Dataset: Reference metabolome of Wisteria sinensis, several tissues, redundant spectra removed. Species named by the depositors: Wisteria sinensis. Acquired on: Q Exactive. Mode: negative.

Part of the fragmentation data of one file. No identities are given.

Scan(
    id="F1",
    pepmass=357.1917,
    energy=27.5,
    peak_list={59.012: 100, 71.012: 6, 85.028: 4, 101.023: 4, 109.028: 4, 161.044: 3}
)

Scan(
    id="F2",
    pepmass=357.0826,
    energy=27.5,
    peak_list={65.038: 6, 109.028: 100, 135.008: 5, 153.018: 65, 357.082: 13}
)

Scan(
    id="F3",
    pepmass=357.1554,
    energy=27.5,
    peak_list={57.033: 5, 59.013: 15, 69.033: 14, 71.012: 10, 71.049: 4, 85.028: 4, 89.023: 6, 93.033: 6, 101.023: 5, 111.044: 4, 111.081: 4, 113.023: 4, 139.112: 16, 155.034: 4, 173.045: 8, 180.042: 11, 183.102: 100, 184.105: 4, 195.066: 9, 357.156: 11}
)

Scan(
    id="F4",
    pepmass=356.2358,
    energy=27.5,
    peak_list={59.013: 97, 121.028: 100, 150.945: 63, 204.925: 59, 279.001: 51, 296.069: 92, 302.737: 56}
)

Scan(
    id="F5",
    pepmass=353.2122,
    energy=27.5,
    peak_list={163.112: 100, 164.115: 5, 177.091: 77, 178.095: 5, 353.212: 99}
)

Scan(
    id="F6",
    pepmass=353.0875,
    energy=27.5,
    peak_list={85.028: 11, 93.033: 4, 191.055: 100, 192.059: 4}
)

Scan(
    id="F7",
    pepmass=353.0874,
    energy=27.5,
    peak_list={191.055: 100, 192.059: 3}
)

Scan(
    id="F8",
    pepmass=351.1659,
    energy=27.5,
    peak_list={59.013: 100, 133.028: 3}
)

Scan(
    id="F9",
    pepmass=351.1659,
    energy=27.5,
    peak_list={59.012: 100, 133.028: 4}
)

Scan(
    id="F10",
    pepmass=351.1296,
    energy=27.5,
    peak_list={59.012: 11, 71.012: 11, 72.992: 4, 75.007: 13, 85.028: 16, 87.007: 6, 89.023: 4, 93.033: 8, 95.013: 4, 99.008: 8, 101.060: 100, 113.023: 20, 117.018: 3, 133.028: 5, 138.055: 4, 168.066: 4, 173.045: 11, 191.055: 7, 212.056: 10, 249.061: 18, 333.118: 3, 351.129: 59}
)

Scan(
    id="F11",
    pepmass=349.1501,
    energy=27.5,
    peak_list={59.013: 100, 69.033: 13, 69.948: 4, 185.008: 5, 305.102: 5}
)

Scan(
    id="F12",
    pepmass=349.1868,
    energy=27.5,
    peak_list={59.013: 100, 71.013: 5, 140.010: 6, 142.015: 5, 155.034: 7, 156.037: 5, 157.039: 6}
)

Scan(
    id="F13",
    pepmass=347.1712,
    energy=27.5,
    peak_list={58.005: 5, 59.013: 100, 71.013: 57, 72.992: 3, 85.028: 10, 89.023: 64, 95.013: 4, 101.023: 28, 113.023: 24, 119.034: 29, 143.034: 4, 161.045: 4, 167.107: 12, 179.055: 7, 347.171: 6}
)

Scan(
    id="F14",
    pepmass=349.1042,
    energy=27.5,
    peak_list={59.013: 18, 71.012: 9, 85.028: 4, 101.023: 4, 106.065: 10, 110.024: 4, 113.023: 7, 120.044: 7, 122.060: 17, 132.044: 8, 136.039: 4, 139.026: 4, 154.050: 24, 218.082: 12, 239.082: 5, 243.076: 5, 244.098: 11, 261.088: 9, 269.093: 6, 305.114: 100, 306.118: 11, 349.103: 15}
)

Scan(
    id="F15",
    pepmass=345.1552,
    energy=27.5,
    peak_list={59.012: 4, 75.007: 8, 135.029: 37, 165.128: 29, 183.138: 100, 184.142: 5, 227.128: 83, 228.131: 5, 330.038: 5, 345.155: 15}
)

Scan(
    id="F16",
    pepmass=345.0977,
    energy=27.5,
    peak_list={65.038: 7, 67.018: 4, 109.028: 100, 345.098: 3}
)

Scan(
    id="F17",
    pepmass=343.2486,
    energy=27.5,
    peak_list={59.013: 6, 69.033: 2, 83.049: 1, 89.023: 1, 97.065: 1, 99.080: 8, 121.028: 1, 121.102: 3, 125.096: 1, 127.111: 1, 137.096: 2, 139.112: 1, 171.102: 24, 172.105: 1, 193.123: 14, 201.025: 2, 211.133: 3, 225.149: 19, 243.160: 7, 293.213: 3, 311.020: 2, 343.249: 100}
)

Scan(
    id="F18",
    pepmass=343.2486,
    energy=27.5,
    peak_list={59.013: 6, 121.101: 8, 137.096: 2, 139.112: 3, 171.102: 56, 172.105: 3, 201.025: 2, 343.249: 100}
)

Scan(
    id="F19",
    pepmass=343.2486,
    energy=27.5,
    peak_list={59.012: 4, 69.033: 1, 71.012: 1, 83.049: 1, 97.064: 2, 99.080: 8, 121.101: 3, 125.096: 2, 127.112: 1, 137.096: 1, 171.102: 22, 172.105: 1, 193.123: 13, 201.024: 1, 211.134: 2, 225.149: 18, 226.152: 1, 227.201: 1, 243.160: 7, 289.180: 4, 293.211: 2, 343.249: 100}
)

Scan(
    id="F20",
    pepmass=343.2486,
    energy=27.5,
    peak_list={59.012: 4, 69.033: 1, 71.012: 1, 83.049: 2, 99.080: 7, 121.101: 3, 125.096: 2, 127.111: 1, 137.096: 1, 139.112: 1, 171.102: 24, 172.106: 1, 193.122: 13, 201.024: 2, 211.133: 3, 225.128: 1, 225.149: 20, 225.171: 1, 243.159: 8, 293.212: 2, 311.019: 2, 343.249: 100}
)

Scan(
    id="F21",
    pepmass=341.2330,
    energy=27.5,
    peak_list={59.013: 6, 69.033: 3, 69.935: 2, 71.012: 3, 83.049: 1, 89.023: 4, 97.065: 14, 101.023: 2, 107.049: 2, 119.034: 1, 125.096: 2, 151.039: 10, 171.102: 7, 179.055: 2, 193.123: 18, 194.127: 2, 211.133: 5, 221.118: 2, 225.127: 1, 225.149: 24, 243.160: 11, 341.233: 100}
)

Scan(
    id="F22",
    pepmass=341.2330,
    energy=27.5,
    peak_list={59.012: 4, 69.033: 2, 71.012: 2, 83.049: 1, 84.020: 5, 89.023: 3, 97.028: 2, 97.065: 12, 99.044: 2, 125.096: 2, 130.086: 1, 137.096: 2, 171.102: 20, 177.127: 1, 179.056: 1, 193.123: 16, 211.134: 3, 225.149: 20, 243.160: 8, 253.143: 1, 291.197: 2, 341.233: 100}
)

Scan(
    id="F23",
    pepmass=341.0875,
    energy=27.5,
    peak_list={59.013: 12, 71.012: 9, 75.007: 4, 89.023: 11, 101.023: 5, 113.023: 4, 119.034: 4, 121.028: 13, 135.029: 14, 147.044: 8, 149.023: 90, 150.027: 4, 164.047: 67, 179.070: 3, 180.065: 3, 223.061: 100, 224.063: 5}
)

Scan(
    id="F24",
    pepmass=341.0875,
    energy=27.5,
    peak_list={57.033: 4, 59.013: 10, 71.012: 8, 72.992: 4, 75.007: 46, 81.033: 4, 87.007: 5, 89.023: 7, 93.033: 6, 99.008: 4, 101.023: 3, 121.028: 3, 134.036: 4, 135.044: 74, 137.024: 7, 143.034: 12, 161.023: 3, 161.045: 4, 179.035: 14, 179.055: 100}
)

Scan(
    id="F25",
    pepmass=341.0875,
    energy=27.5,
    peak_list={59.012: 20, 71.013: 14, 89.023: 16, 93.033: 49, 101.023: 8, 113.023: 5, 119.034: 5, 121.028: 6, 137.023: 100, 151.039: 15, 179.034: 16, 179.057: 6}
)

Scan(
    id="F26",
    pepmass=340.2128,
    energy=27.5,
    peak_list={59.012: 4, 89.023: 3, 130.086: 100, 165.128: 5, 340.213: 26}
)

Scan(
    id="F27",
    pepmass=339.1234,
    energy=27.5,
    peak_list={91.018: 23, 133.065: 100, 134.068: 4, 135.008: 25, 153.018: 31, 185.096: 6, 203.107: 13, 269.082: 7, 339.123: 47}
)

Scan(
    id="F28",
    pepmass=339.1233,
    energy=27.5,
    peak_list={59.012: 2, 63.023: 11, 65.002: 20, 83.012: 13, 106.041: 3, 107.013: 30, 121.028: 4, 132.057: 30, 147.044: 6, 151.003: 71, 161.096: 8, 164.047: 14, 165.018: 3, 169.013: 8, 177.018: 8, 187.112: 72, 188.115: 5, 295.097: 5, 339.123: 100}
)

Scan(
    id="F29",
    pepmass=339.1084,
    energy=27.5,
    peak_list={117.033: 22, 119.049: 16, 145.028: 100, 146.032: 5, 163.039: 14, 339.108: 31}
)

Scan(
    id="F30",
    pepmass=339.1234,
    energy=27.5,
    peak_list={59.012: 7, 63.023: 8, 65.002: 14, 83.012: 9, 91.018: 11, 107.013: 19, 109.028: 4, 132.057: 17, 135.008: 7, 145.065: 11, 151.003: 45, 153.018: 16, 161.096: 6, 164.047: 10, 165.018: 2, 169.014: 6, 177.018: 6, 185.096: 18, 187.112: 46, 188.115: 2, 203.107: 25, 339.123: 100}
)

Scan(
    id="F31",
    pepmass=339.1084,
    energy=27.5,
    peak_list={59.013: 5, 117.034: 20, 119.049: 15, 135.008: 4, 145.029: 100, 146.032: 5, 153.019: 3, 163.039: 16, 191.055: 4, 192.059: 4, 193.058: 5, 339.108: 35}
)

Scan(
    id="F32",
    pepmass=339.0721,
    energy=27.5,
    peak_list={91.018: 53, 109.028: 15, 135.008: 100, 153.019: 61, 339.072: 24}
)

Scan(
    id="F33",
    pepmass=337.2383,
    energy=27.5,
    peak_list={59.013: 5, 83.049: 1, 85.028: 1, 85.064: 2, 101.023: 1, 101.898: 1, 127.111: 1, 165.127: 1, 171.102: 16, 189.815: 1, 209.995: 1, 251.165: 9, 252.167: 1, 319.227: 7, 322.123: 1, 335.223: 1, 337.238: 100}
)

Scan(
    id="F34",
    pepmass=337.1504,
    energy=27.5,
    peak_list={57.033: 5, 59.012: 28, 71.012: 100, 73.028: 16, 75.008: 6, 83.012: 6, 85.028: 32, 87.007: 11, 89.023: 10, 93.033: 9, 95.013: 5, 99.008: 6, 101.023: 34, 113.023: 23, 119.049: 6, 161.044: 24, 161.081: 47, 163.039: 9, 173.045: 7, 187.097: 11, 191.055: 46, 277.129: 13}
)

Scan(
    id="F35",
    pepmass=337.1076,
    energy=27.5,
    peak_list={59.012: 6, 91.018: 13, 135.008: 11, 153.018: 19, 183.080: 5, 185.060: 5, 201.091: 100, 202.094: 5, 337.108: 57}
)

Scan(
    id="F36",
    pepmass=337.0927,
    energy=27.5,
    peak_list={85.028: 13, 87.007: 3, 93.033: 10, 119.049: 3, 191.055: 100, 192.059: 3}
)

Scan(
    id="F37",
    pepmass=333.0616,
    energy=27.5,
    peak_list={55.018: 4, 69.033: 100, 97.028: 20, 99.007: 26, 141.018: 6, 147.044: 4, 185.008: 35, 289.119: 14, 333.061: 5}
)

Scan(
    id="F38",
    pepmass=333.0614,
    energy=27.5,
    peak_list={55.018: 4, 59.012: 26, 69.033: 100, 71.013: 7, 78.958: 6, 85.028: 3, 89.023: 4, 97.028: 21, 99.008: 26, 141.019: 6, 147.044: 3, 152.995: 4, 185.009: 35, 185.118: 29, 333.060: 7}
)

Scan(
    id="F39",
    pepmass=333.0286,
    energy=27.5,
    peak_list={57.033: 6, 81.033: 3, 125.023: 100, 125.060: 17, 253.071: 60, 333.028: 17}
)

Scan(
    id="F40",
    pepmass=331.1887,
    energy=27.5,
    peak_list={69.033: 9, 97.028: 47, 125.060: 3, 178.024: 5, 191.032: 5, 210.013: 6, 219.063: 6, 261.110: 64, 262.118: 100, 263.122: 5, 294.108: 11, 331.189: 25}
)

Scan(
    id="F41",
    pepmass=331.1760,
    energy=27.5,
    peak_list={59.012: 100, 71.013: 10, 85.028: 5, 101.023: 5, 125.024: 7, 161.045: 3}
)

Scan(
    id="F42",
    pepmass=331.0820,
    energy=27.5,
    peak_list={63.023: 5, 65.002: 4, 83.013: 5, 93.033: 3, 107.013: 9, 121.028: 3, 124.015: 6, 125.023: 36, 137.023: 6, 149.023: 5, 151.003: 21, 163.003: 7, 165.018: 68, 169.013: 5, 177.018: 4, 257.045: 5, 286.048: 12, 301.036: 42, 301.071: 7, 316.057: 13, 316.095: 10, 331.082: 100}
)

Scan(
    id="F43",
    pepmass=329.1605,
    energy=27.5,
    peak_list={59.012: 100, 225.149: 74, 226.153: 4, 269.139: 11, 271.025: 3, 299.019: 7, 311.056: 4, 314.043: 9, 329.161: 4}
)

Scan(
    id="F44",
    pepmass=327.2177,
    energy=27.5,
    peak_list={57.033: 2, 69.033: 2, 71.013: 1, 85.028: 7, 97.065: 5, 125.096: 2, 127.112: 2, 137.096: 2, 155.107: 1, 165.128: 1, 171.102: 19, 183.138: 5, 185.117: 2, 193.123: 2, 209.118: 2, 211.133: 22, 221.118: 4, 229.144: 15, 239.129: 3, 291.197: 5, 309.207: 2, 327.218: 100}
)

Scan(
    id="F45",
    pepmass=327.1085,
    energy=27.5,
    peak_list={59.012: 100, 71.012: 49, 73.028: 57, 83.013: 22, 85.028: 12, 93.033: 37, 101.023: 45, 109.028: 13, 113.023: 14, 119.049: 33, 123.044: 10, 125.023: 15, 135.044: 16, 137.023: 18, 143.049: 23, 161.045: 10, 163.039: 23, 165.040: 16, 211.076: 11, 265.087: 19, 289.072: 16, 301.072: 12}
)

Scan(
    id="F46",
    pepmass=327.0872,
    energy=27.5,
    peak_list={59.012: 14, 71.013: 5, 73.028: 5, 93.033: 43, 96.992: 8, 101.023: 6, 119.049: 33, 123.044: 15, 131.049: 9, 133.028: 7, 137.023: 7, 143.049: 27, 145.029: 6, 163.039: 13, 171.044: 4, 211.076: 10, 235.076: 7, 237.091: 8, 265.087: 26, 285.098: 4, 309.077: 8, 327.087: 100}
)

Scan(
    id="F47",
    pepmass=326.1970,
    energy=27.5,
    peak_list={116.071: 100, 165.128: 7, 171.102: 3, 197.118: 6, 326.197: 28}
)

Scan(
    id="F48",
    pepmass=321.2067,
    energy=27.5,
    peak_list={59.012: 100, 321.207: 52}
)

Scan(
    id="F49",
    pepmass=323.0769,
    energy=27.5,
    peak_list={59.012: 100, 71.012: 3, 93.033: 32, 96.959: 15, 113.023: 3, 137.023: 46, 281.066: 3}
)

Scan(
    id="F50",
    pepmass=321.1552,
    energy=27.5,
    peak_list={59.012: 100, 71.013: 4, 89.023: 4, 101.023: 3}
)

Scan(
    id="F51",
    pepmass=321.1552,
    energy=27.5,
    peak_list={59.013: 100, 71.013: 3, 89.023: 3}
)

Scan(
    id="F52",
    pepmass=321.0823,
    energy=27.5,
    peak_list={59.012: 8, 69.033: 4, 71.013: 17, 73.028: 8, 85.028: 32, 87.007: 100, 95.013: 5, 97.028: 26, 103.039: 9, 113.023: 10, 115.002: 9, 129.018: 4, 145.838: 4, 157.014: 8, 165.058: 4, 175.024: 35, 217.035: 14, 229.965: 4, 267.773: 3, 287.053: 4}
)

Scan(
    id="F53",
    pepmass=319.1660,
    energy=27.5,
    peak_list={58.028: 7, 70.983: 3, 72.008: 5, 82.065: 3, 91.054: 10, 112.075: 2, 118.065: 3, 126.092: 2, 129.102: 82, 147.044: 32, 153.102: 4, 154.086: 11, 164.071: 71, 171.113: 60, 233.165: 40, 275.176: 6, 277.156: 3, 319.166: 100}
)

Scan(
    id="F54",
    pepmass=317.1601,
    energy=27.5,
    peak_list={59.013: 8, 71.013: 5, 71.049: 7, 97.028: 6, 97.064: 4, 99.008: 36, 125.096: 11, 163.112: 18, 181.122: 55, 182.126: 3, 199.133: 35, 207.102: 50, 225.113: 90, 226.116: 5, 243.123: 100, 244.127: 7, 273.123: 4, 317.160: 77}
)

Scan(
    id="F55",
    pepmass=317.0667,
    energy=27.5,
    peak_list={57.033: 16, 83.013: 9, 125.023: 100, 176.011: 20, 177.019: 6, 191.034: 23, 317.067: 27}
)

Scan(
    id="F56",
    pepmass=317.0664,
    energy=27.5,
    peak_list={57.033: 16, 125.023: 100, 317.066: 6}
)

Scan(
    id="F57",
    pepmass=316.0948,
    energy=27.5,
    peak_list={91.054: 3, 108.020: 5, 109.028: 6, 110.000: 9, 121.028: 9, 135.044: 31, 136.016: 9, 153.018: 6, 164.010: 11, 179.034: 23, 197.060: 5, 199.039: 4, 213.055: 4, 225.055: 4, 229.050: 5, 241.050: 9, 243.029: 8, 269.045: 27, 286.048: 38, 301.071: 100, 302.075: 7, 316.095: 19}
)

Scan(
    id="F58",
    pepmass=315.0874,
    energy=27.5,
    peak_list={59.013: 7, 65.002: 9, 121.028: 4, 123.008: 14, 134.036: 100, 135.044: 54, 149.060: 63, 149.995: 43, 151.003: 6, 165.018: 4, 168.006: 4, 169.013: 5, 183.029: 34, 267.031: 4, 282.053: 9, 285.040: 19, 297.076: 5, 300.028: 4, 300.064: 63, 301.066: 5, 315.087: 83}
)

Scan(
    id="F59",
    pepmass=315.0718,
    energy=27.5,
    peak_list={108.020: 100, 109.028: 47, 152.010: 81, 153.018: 44, 315.072: 90}
)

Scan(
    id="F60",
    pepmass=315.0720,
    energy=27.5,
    peak_list={71.012: 2, 108.020: 39, 109.028: 17, 152.011: 54, 153.018: 26, 165.018: 3, 315.072: 100}
)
